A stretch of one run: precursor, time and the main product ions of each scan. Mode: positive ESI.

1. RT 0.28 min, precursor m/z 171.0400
[79.0197,2], [80.0154,2], [81.0226,2], [94.0332,3],
[106.0345,6], [123.0401,3], [124.0474,8], [134.0332,100],
[135.0368,11], [152.0458,17], [171.0402,4]

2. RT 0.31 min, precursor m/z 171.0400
[79.0200,3], [80.0149,3], [94.0331,3], [106.0347,7],
[123.0396,3], [124.0476,9], [134.0332,100], [135.0362,11],
[152.0460,15]

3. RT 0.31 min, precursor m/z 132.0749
[69.0354,5], [70.0315,6], [84.0111,13], [84.0469,10],
[86.0628,100], [87.0666,10], [93.0119,5], [110.0417,9]

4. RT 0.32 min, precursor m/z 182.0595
[77.0030,3], [91.0215,100], [92.0255,5], [95.0172,37],
[103.0238,3], [107.0189,17], [109.0354,5], [117.0281,2],
[118.0357,6], [119.0204,49], [120.0250,3], [123.0157,35],
[136.0491,47], [137.0526,3], [147.0185,5]

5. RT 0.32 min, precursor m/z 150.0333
[60.9738,12], [73.9879,5], [79.0217,3], [80.0141,3],
[86.9927,11], [94.0312,3], [102.0238,5], [104.0224,3],
[106.0347,5], [107.0035,6], [108.0132,3], [109.0205,6],
[110.0047,59], [128.0191,12], [133.0103,3], [134.0263,9],
[135.0034,100], [135.9882,4]

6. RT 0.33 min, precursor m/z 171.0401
[79.0197,3], [80.0156,2], [94.0337,2], [106.0346,6],
[123.0394,3], [124.0474,8], [134.0331,100], [135.0366,11],
[152.0457,17], [153.0487,2]

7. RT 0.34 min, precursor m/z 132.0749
[69.0331,11], [84.0104,13], [84.0451,4], [86.0629,100],
[87.0659,7], [91.9907,4], [119.0058,5]

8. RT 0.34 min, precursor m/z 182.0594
[77.0039,5], [91.0217,100], [92.0250,5], [95.0170,38],
[103.0239,3], [107.0188,19], [109.0349,4], [117.0283,2],
[118.0362,6], [119.0204,52], [120.0245,3], [123.0158,37],
[136.0490,46], [137.0513,3], [147.0189,5]

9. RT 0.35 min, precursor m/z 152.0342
[77.0035,9], [79.0189,6], [79.9907,6], [80.0144,8],
[82.0062,9], [92.9767,6], [94.0325,16], [106.0349,16],
[107.0058,9], [110.0051,77], [123.0388,6], [124.0480,6],
[128.0175,10], [134.0333,74], [135.0036,100], [135.0361,7],
[135.9878,18], [152.0322,26]

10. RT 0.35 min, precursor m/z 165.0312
[65.0024,5], [77.0039,29], [91.0214,43], [94.0099,4],
[95.0171,100], [96.0217,5], [103.0226,12], [105.0145,14],
[107.0162,5], [110.0417,5], [119.0200,43], [120.0275,7],
[120.0493,8], [123.0151,26], [124.0223,12], [134.0338,9],
[147.0173,4], [149.0207,21]

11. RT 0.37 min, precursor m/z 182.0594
[65.0012,2], [77.0028,3], [84.0466,3], [91.0216,100],
[92.0250,5], [95.0171,39], [96.0212,2], [107.0187,17],
[117.0276,3], [118.0356,6], [119.0202,51], [120.0245,4],
[123.0161,30], [136.0493,40], [137.0505,3], [147.0172,4]

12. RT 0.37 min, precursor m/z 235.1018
[70.0289,5], [82.0185,9], [83.0260,6], [93.0122,6],
[110.0412,100], [111.0452,3], [118.0360,3], [121.0099,4],
[128.0219,9], [137.0448,3], [146.0346,35], [149.0450,4],
[154.0490,5], [162.0789,17], [166.0371,4], [207.1037,6],
[217.0903,7], [235.1013,39]

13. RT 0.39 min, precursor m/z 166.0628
[77.0039,4], [79.0198,5], [91.0217,11], [93.0377,6],
[95.0170,3], [102.0152,2], [103.0233,91], [104.0266,5],
[105.0147,2], [107.0189,2], [118.0361,2], [119.0446,3],
[120.0521,100], [121.0556,7]

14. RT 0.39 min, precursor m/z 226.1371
[70.0290,18], [84.0110,4], [84.0470,18], [110.0413,4],
[112.0458,8], [125.0430,100], [126.0472,6], [127.0580,5],
[153.0406,9], [154.0490,53], [155.0530,4], [181.0757,5],
[181.1115,18], [183.1284,4], [209.1088,88], [210.1113,4],
[211.1235,6], [226.1366,6]

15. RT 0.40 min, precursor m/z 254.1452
[70.0291,4], [98.0284,14], [122.0682,4], [125.0431,26],
[166.1102,4], [167.0946,45], [168.0981,3], [194.1079,15],
[195.0922,100], [196.0949,7], [254.1451,8]

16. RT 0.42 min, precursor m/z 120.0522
[65.0054,5], [77.0034,44], [91.0215,79], [92.0254,5],
[95.0159,16], [102.0149,14], [103.0233,100], [104.0261,22],
[105.0141,22], [118.0351,19], [120.0518,12]

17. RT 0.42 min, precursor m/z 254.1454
[70.0294,3], [98.0285,12], [122.0682,3], [125.0430,23],
[154.0491,2], [166.1099,3], [167.0947,40], [168.0987,3],
[194.1082,11], [195.0922,100], [196.0954,6], [254.1444,8]

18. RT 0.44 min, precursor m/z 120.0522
[65.0014,4], [72.9014,3], [77.0033,46], [78.0070,5],
[80.0170,5], [81.0001,6], [91.0217,60], [92.0258,7],
[93.0351,6], [95.0164,10], [102.0153,12], [103.0235,100],
[104.0269,16], [105.0139,13], [117.0297,5], [118.0374,19],
[120.0522,21]

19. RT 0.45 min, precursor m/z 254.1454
[70.0292,4], [98.0282,11], [122.0682,3], [125.0428,22],
[166.1110,2], [167.0946,35], [168.0982,2], [194.1079,7],
[195.0921,100], [196.0948,7], [254.1448,8]

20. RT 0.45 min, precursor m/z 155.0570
[70.0291,49], [72.9034,5], [82.0313,39], [85.0072,22],
[92.9883,29], [98.0272,12], [98.9429,7], [98.9889,5],
[99.0604,9], [101.9946,5], [110.0406,6], [111.9971,10],
[124.0384,8], [127.0595,28], [130.9738,11], [148.9873,7],
[153.0421,7], [155.0567,100]

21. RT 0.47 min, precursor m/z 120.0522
[65.0029,4], [77.0038,32], [78.0081,5], [80.0164,3],
[91.0217,50], [92.0263,9], [93.0254,2], [95.0168,14],
[102.0157,10], [103.0233,100], [104.0251,14], [105.0142,6],
[117.0263,2], [118.0370,7], [120.0518,15]

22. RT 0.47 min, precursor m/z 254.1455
[70.0294,3], [98.0284,11], [122.0679,3], [125.0430,22],
[154.0479,2], [167.0946,32], [168.0982,2], [169.1102,3],
[194.1085,6], [195.0922,100], [196.0957,7], [197.1077,3],
[254.1451,7]

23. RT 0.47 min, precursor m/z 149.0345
[77.0034,25], [79.0194,18], [91.0221,21], [93.0382,7],
[95.0162,11], [102.0146,7], [103.0234,100], [105.0137,4],
[121.0357,4]

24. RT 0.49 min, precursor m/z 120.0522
[65.0015,8], [77.0041,39], [80.9981,3], [91.0216,64],
[92.0257,4], [93.0372,4], [95.0180,23], [102.0161,17],
[103.0229,100], [104.0265,18], [105.0142,13], [117.0309,6],
[118.0372,17], [120.0508,17]

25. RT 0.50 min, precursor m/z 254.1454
[70.0291,4], [84.0473,3], [98.0286,11], [110.0413,2],
[122.0684,4], [125.0427,21], [154.0491,3], [167.0947,34],
[169.1098,4], [194.1080,5], [195.0922,100], [196.0955,7],
[197.1077,6], [254.1443,6]

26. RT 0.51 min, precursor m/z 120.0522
[65.0017,8], [77.0042,57], [80.9988,4], [91.0218,62],
[92.0244,6], [93.0239,7], [94.0375,5], [95.0175,19],
[102.0145,14], [103.0232,100], [104.0274,17], [105.0148,19],
[118.0358,24], [120.0522,9]

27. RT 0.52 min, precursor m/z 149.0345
[77.0036,23], [79.0201,9], [91.0218,14], [93.0389,9],
[95.0170,6], [102.0165,6], [103.0227,100], [105.0133,7]

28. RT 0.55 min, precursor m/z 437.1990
[70.0289,16], [110.0413,12], [127.0598,9], [129.0748,8],
[130.0233,5], [136.0493,71], [137.0520,7], [147.0515,7],
[155.0561,6], [156.0530,12], [169.1113,7], [203.0828,100],
[204.0860,9], [207.0925,24], [209.0738,6], [212.1202,7],
[227.0844,6], [244.1127,17]

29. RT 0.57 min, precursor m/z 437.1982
[70.0292,17], [86.0622,3], [110.0417,9], [127.0587,6],
[129.0753,4], [136.0488,65], [137.0529,7], [147.0526,7],
[155.0570,3], [156.0527,12], [169.1103,6], [181.0759,3],
[203.0824,100], [204.0864,8], [207.0937,18], [209.0731,4],
[212.1194,5], [244.1124,9]

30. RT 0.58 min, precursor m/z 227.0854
[70.0291,28], [84.0107,25], [86.0645,8], [110.0421,13],
[112.9613,7], [113.0781,8], [116.9842,8], [120.0517,13],
[122.9963,11], [124.9914,19], [125.0435,35], [134.9966,24],
[141.0762,9], [155.0058,8], [169.0753,13], [181.0756,100],
[209.0404,9], [209.0734,9]

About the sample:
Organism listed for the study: Skin microbe isolates
Acquired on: impact HD
Study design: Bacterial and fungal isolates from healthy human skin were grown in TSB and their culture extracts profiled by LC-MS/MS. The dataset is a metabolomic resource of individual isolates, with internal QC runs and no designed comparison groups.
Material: culture extract of skin isolate
Setting: human skin isolate
Medium: TSB
Extract: SPE HLB, 100% MeOH elution
Study: Human Skin Microbiome Isolates
MassIVE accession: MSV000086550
